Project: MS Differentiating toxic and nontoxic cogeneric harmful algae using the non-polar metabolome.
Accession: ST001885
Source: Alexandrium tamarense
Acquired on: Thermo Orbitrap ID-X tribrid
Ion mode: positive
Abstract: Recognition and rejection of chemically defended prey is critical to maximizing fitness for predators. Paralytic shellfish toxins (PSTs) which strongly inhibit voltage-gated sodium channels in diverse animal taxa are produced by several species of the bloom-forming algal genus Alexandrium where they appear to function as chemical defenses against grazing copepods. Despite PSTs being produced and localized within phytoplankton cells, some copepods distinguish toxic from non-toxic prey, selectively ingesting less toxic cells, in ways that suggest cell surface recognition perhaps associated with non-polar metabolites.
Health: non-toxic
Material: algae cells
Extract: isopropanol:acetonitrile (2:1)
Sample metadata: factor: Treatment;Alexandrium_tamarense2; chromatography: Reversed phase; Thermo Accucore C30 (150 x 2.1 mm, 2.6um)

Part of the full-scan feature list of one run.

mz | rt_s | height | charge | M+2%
784.624 | 402 | 9.1e5 | 1 | -
954.718 | 402 | 8.6e5 | 1 | -
858.718 | 402 | 7.5e5 | - | -
976.761 | 402 | 7.3e5 | - | -
698.572 | 402 | 6.5e5 | 1 | -
948.729 | 403 | 4.3e6 | 1 | 24
742.598 | 403 | 3.4e6 | 1 | 18
975.621 | 403 | 8.0e5 | 1 | -
1502.984 | 403 | 1.7e6 | 1 | 50
1332.913 | 403 | 1.2e6 | 1 | 49
768.614 | 403 | 1.0e6 | 1 | -
1778.359 | 403 | 8.5e5 | - | -
654.567 | 403 | 6.3e5 | 1 | -
934.711 | 404 | 4.5e6 | 1 | -
593.598 | 404 | 1.9e6 | 1 | -
1761.403 | 404 | 1.7e6 | 1 | 81
1047.818 | 404 | 1.2e6 | 1 | -
884.698 | 404 | 1.2e6 | 1 | -
694.577 | 404 | 1.1e6 | - | -
950.802 | 405 | 4.0e6 | 1 | -
1118.787 | 405 | 4.0e6 | 1 | 28
962.802 | 405 | 3.7e6 | 1 | 22
976.817 | 405 | 2.5e6 | 1 | -
664.588 | 405 | 2.1e6 | 1 | -
680.703 | 405 | 1.4e6 | 1 | -
1787.418 | 405 | 1.1e6 | 1 | -
694.719 | 405 | 8.8e5 | 1 | -
820.703 | 405 | 7.8e5 | 1 | -
1038.833 | 405 | 7.2e5 | 1 | -
1777.356 | 405 | 6.6e5 | - | -
1020.738 | 405 | 6.5e5 | - | -
974.673 | 405 | 6.4e5 | - | -
905.706 | 405 | 4.0e6 | - | -
782.645 | 405 | 1.4e6 | 1 | 18
873.701 | 405 | 9.4e5 | - | -
1092.813 | 405 | 7.7e5 | - | -
778.656 | 405 | 7.2e5 | 1 | -
1122.784 | 405 | 6.9e5 | 1 | -
877.675 | 405 | 6.7e5 | - | -
903.564 | 406 | 4.5e6 | 1 | -
932.732 | 406 | 4.3e6 | - | -
1382.928 | 406 | 3.4e6 | 1 | 33
887.616 | 406 | 2.5e6 | 1 | 24
924.729 | 406 | 2.1e6 | 1 | -
804.672 | 406 | 2.0e6 | 1 | -
173.449 | 406 | 1.0e6 | - | -
1150.885 | 406 | 9.6e5 | 1 | -
960.729 | 406 | 9.0e5 | 1 | -
1004.791 | 406 | 8.8e5 | 1 | -
1019.810 | 406 | 8.3e5 | - | -
934.740 | 406 | 8.2e5 | 1 | -
938.721 | 406 | 7.1e5 | - | -
1018.807 | 406 | 7.0e5 | - | -
1094.787 | 407 | 4.3e6 | 1 | 29
870.661 | 407 | 3.9e6 | 1 | -
906.740 | 407 | 1.6e6 | 1 | -
844.645 | 407 | 1.2e6 | 1 | -
820.645 | 407 | 1.1e6 | - | -
950.781 | 407 | 1.0e6 | - | -
858.717 | 407 | 9.2e5 | - | -
824.698 | 407 | 8.4e5 | - | -
719.559 | 407 | 8.0e5 | - | -
928.756 | 407 | 7.4e5 | - | -
846.718 | 407 | 6.4e5 | - | -
880.724 | 407 | 1.9e6 | 1 | -
810.640 | 407 | 1.8e6 | 1 | -
988.739 | 407 | 1.6e6 | 1 | -
1797.303 | 407 | 1.4e6 | 1 | 81
913.632 | 407 | 9.9e5 | 1 | -
780.672 | 407 | 7.5e5 | - | -
886.661 | 407 | 7.1e5 | - | -
697.577 | 407 | 6.7e5 | 1 | -
930.661 | 407 | 6.3e5 | - | -
970.807 | 407 | 6.3e5 | 1 | -
1853.277 | 407 | 6.2e5 | - | -
856.703 | 408 | 3.8e6 | - | -
992.770 | 408 | 3.5e6 | 1 | -
988.818 | 408 | 2.8e6 | 1 | -
959.687 | 408 | 1.8e6 | 1 | 41
1847.319 | 408 | 1.8e6 | 1 | 87
937.711 | 408 | 1.4e6 | - | -
740.640 | 408 | 1.0e6 | - | -
1823.318 | 408 | 6.7e5 | 1 | -
760.624 | 408 | 6.3e5 | - | -
905.685 | 408 | 6.3e5 | - | -
944.755 | 408 | 3.9e6 | 1 | 21
896.677 | 408 | 2.9e6 | 1 | -
766.656 | 408 | 1.2e6 | - | -
776.640 | 408 | 7.0e5 | - | -
951.784 | 408 | 6.4e5 | - | -
937.631 | 409 | 4.1e6 | 1 | -
974.744 | 409 | 3.4e6 | 1 | -
926.745 | 409 | 2.5e6 | 1 | -
848.698 | 409 | 1.9e6 | 1 | -
909.737 | 409 | 1.8e6 | - | -
808.645 | 409 | 1.8e6 | 1 | -
1014.833 | 409 | 1.6e6 | 1 | -
762.625 | 409 | 1.1e6 | 1 | -
1282.897 | 409 | 8.9e5 | 1 | -
1028.849 | 409 | 8.3e5 | 1 | -
647.459 | 409 | 6.8e5 | 1 | -
888.572 | 409 | 4.1e6 | 1 | -
917.579 | 409 | 2.9e6 | - | -
1170.818 | 409 | 2.9e6 | 1 | 32
918.582 | 409 | 2.8e6 | 1 | -
857.706 | 409 | 2.6e6 | - | -
914.745 | 409 | 2.5e6 | 1 | 26
956.734 | 409 | 2.4e6 | 1 | -
976.796 | 409 | 2.0e6 | 1 | -
874.714 | 409 | 1.6e6 | 1 | -
1000.796 | 409 | 1.6e6 | 1 | -
848.734 | 409 | 1.3e6 | 1 | -
822.719 | 409 | 1.0e6 | 1 | -
828.672 | 409 | 9.0e5 | - | -
990.812 | 409 | 8.8e5 | 1 | -
1254.866 | 409 | 8.4e5 | - | -
782.630 | 409 | 7.0e5 | - | -
1232.964 | 409 | 6.4e5 | 1 | -
1034.838 | 409 | 6.4e5 | 1 | -
1309.916 | 409 | 6.2e5 | - | -
668.583 | 410 | 3.1e6 | 1 | -
976.760 | 410 | 2.4e6 | 1 | -
832.703 | 410 | 2.3e6 | - | -
911.674 | 410 | 2.0e6 | 1 | 22
1064.849 | 410 | 1.7e6 | 1 | 40
1214.894 | 410 | 1.2e6 | 1 | -
1149.758 | 410 | 1.2e6 | 1 | -
1078.865 | 410 | 1.1e6 | 1 | -
1020.823 | 410 | 1.0e6 | 1 | -
642.567 | 410 | 9.5e5 | - | -
1008.765 | 410 | 9.5e5 | 1 | -
834.716 | 410 | 9.1e5 | - | -
787.643 | 410 | 8.8e5 | - | -
936.677 | 410 | 8.1e5 | - | -
889.690 | 410 | 7.9e5 | - | -
792.606 | 410 | 6.2e5 | 1 | -
994.771 | 410 | 4.4e6 | 1 | 25
764.640 | 410 | 4.1e6 | 1 | 69
619.527 | 410 | 2.7e6 | 1 | -
1216.066 | 410 | 2.2e6 | 1 | 33
1211.110 | 410 | 1.9e6 | 1 | -
1006.807 | 410 | 1.3e6 | 1 | -
808.703 | 410 | 1.2e6 | 1 | -
955.700 | 410 | 9.3e5 | 1 | -
1007.289 | 410 | 8.3e5 | - | -
624.593 | 410 | 8.0e5 | - | -
738.625 | 410 | 6.7e5 | - | -
980.278 | 411 | 5.0e6 | 1 | 66
537.572 | 411 | 3.5e6 | 1 | -
889.632 | 411 | 2.8e6 | 1 | -
640.588 | 411 | 2.5e6 | 1 | -
579.535 | 411 | 1.6e6 | 1 | -
624.677 | 411 | 1.5e6 | 1 | -
886.713 | 411 | 1.3e6 | - | -
796.645 | 411 | 1.1e6 | - | -
638.692 | 411 | 1.1e6 | - | -
904.760 | 411 | 1.0e6 | - | -
914.714 | 411 | 1.0e6 | - | -
1005.716 | 411 | 7.1e5 | 1 | -
1070.839 | 411 | 6.7e5 | 1 | -
834.682 | 412 | 2.6e6 | 1 | 19
954.776 | 412 | 2.5e6 | 1 | 15
832.702 | 412 | 1.9e6 | - | -
910.750 | 412 | 1.6e6 | - | -
1070.787 | 412 | 1.6e6 | 1 | -
786.640 | 412 | 1.3e6 | - | -
940.739 | 412 | 1.2e6 | 1 | -
732.614 | 412 | 1.1e6 | 1 | -
796.703 | 412 | 9.4e5 | 1 | -
860.698 | 412 | 9.4e5 | 1 | -
1127.741 | 412 | 8.8e5 | - | -
1752.321 | 412 | 8.5e5 | 1 | -
770.687 | 412 | 7.7e5 | - | -
1005.831 | 412 | 7.6e5 | - | -
1024.854 | 412 | 7.4e5 | - | -
931.780 | 412 | 6.5e5 | - | -
1202.807 | 412 | 6.3e5 | - | -
1054.828 | 412 | 6.3e5 | 1 | -
872.677 | 412 | 3.6e6 | 1 | -
870.740 | 412 | 3.0e6 | 1 | -
846.661 | 412 | 2.6e6 | 1 | 24
1026.776 | 412 | 1.9e6 | 1 | 34
1801.334 | 412 | 1.7e6 | 1 | 95
1014.812 | 412 | 6.4e5 | - | -
656.583 | 413 | 2.7e6 | 1 | -
960.765 | 413 | 2.0e6 | 1 | -
572.561 | 413 | 9.6e5 | - | -
1308.913 | 413 | 8.3e5 | - | -
716.619 | 413 | 6.7e5 | - | -
570.546 | 413 | 4.8e6 | 1 | -
939.647 | 413 | 4.3e6 | 1 | -
860.676 | 413 | 3.9e6 | 1 | -
553.519 | 413 | 3.9e6 | 1 | -
1148.801 | 413 | 2.2e6 | 1 | -
1851.350 | 413 | 1.9e6 | 1 | 95
990.755 | 413 | 1.4e6 | 1 | -
946.692 | 413 | 1.3e6 | 1 | -
694.598 | 413 | 1.3e6 | 1 | -
690.603 | 413 | 1.0e6 | - | -
297.279 | 413 | 7.9e5 | - | -
